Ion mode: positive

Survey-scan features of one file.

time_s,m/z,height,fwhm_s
873,522.511,1.5e1,6
873,576.547,1.4e1,4
873,530.480,1.2e1,3
873,635.612,1.0e1,3
873,672.632,9.1e0,5
873,650.689,5.3e0,4
874,186.982,3.7e1,21
874,532.488,1.4e1,5
874,596.629,1.4e1,5
874,536.519,1.3e1,4
874,313.273,1.1e1,5
874,156.999,8.1e0,7
874,523.498,6.1e0,3
874,570.468,1.5e1,8
874,490.441,1.2e1,10
874,424.377,1.1e1,5
874,624.648,1.0e1,6
874,207.019,8.1e0,3
874,285.916,6.1e0,6
874,684.656,5.1e0,8
875,178.992,8.7e0,4
875,561.534,8.1e0,5
875,617.591,7.1e0,4
875,223.991,2.9e1,8
875,270.098,2.5e1,12
875,138.977,2.2e1,3
875,648.639,1.2e1,5
875,588.568,1.1e1,4
876,622.635,1.1e1,4
876,927.245,6.1e0,6
876,115.967,3.0e1,9
876,539.199,2.4e1,7
876,478.442,1.0e1,6
876,674.662,1.0e1,4
877,664.653,1.0e1,4
877,101.965,8.3e0,11
877,117.961,1.8e1,3
877,526.440,1.0e1,6
878,241.887,2.0e1,5
878,552.552,1.9e1,7
878,564.557,1.6e1,9
878,702.699,5.1e0,7
879,101.072,2.7e1,22
880,603.569,1.7e1,5
880,554.582,1.3e1,8
880,642.567,7.1e0,4
880,604.583,1.2e1,8
880,160.981,7.1e0,6
881,223.994,2.5e1,11
881,524.517,1.7e1,7
881,520.477,1.5e1,6
881,165.994,1.3e1,4
881,544.485,9.1e0,4
881,716.691,5.1e0,5
881,550.538,1.7e1,7
881,666.693,8.1e0,4
882,142.991,2.5e1,12
882,311.267,2.1e1,4
882,448.266,1.3e1,6
882,154.983,9.2e0,6
882,494.476,2.1e1,8
882,567.580,1.1e1,4
882,467.288,1.0e1,5
883,140.994,4.8e1,6
883,186.980,4.2e1,8
883,114.015,1.8e1,7
883,576.552,1.7e1,10
883,378.361,9.1e0,4
883,606.601,2.0e1,8
883,605.582,1.2e1,9
884,592.582,1.7e1,7
884,519.487,1.0e1,6
884,480.462,2.5e1,7
884,634.638,2.2e1,4
884,546.497,1.4e1,8
884,568.593,1.3e1,7
884,464.427,9.1e0,5
884,561.546,8.7e0,4
885,495.474,1.4e1,5
885,224.991,6.1e0,5
886,465.261,5.1e1,3
886,144.986,1.8e1,4
886,165.987,1.6e1,5
886,646.647,1.3e1,7
886,117.959,1.0e1,6
887,245.885,3.8e1,12
887,552.559,2.4e1,4
887,115.965,2.4e1,6
887,608.603,1.7e1,4
887,507.283,1.3e1,4
887,100.961,1.2e1,10
887,125.973,1.1e1,7
887,505.251,2.3e1,5
887,608.618,1.9e1,5
887,616.592,1.5e1,5
887,670.622,1.0e1,4
887,140.960,7.4e0,6
888,313.278,4.4e1,16
888,165.991,2.0e1,4
888,484.385,1.2e1,4
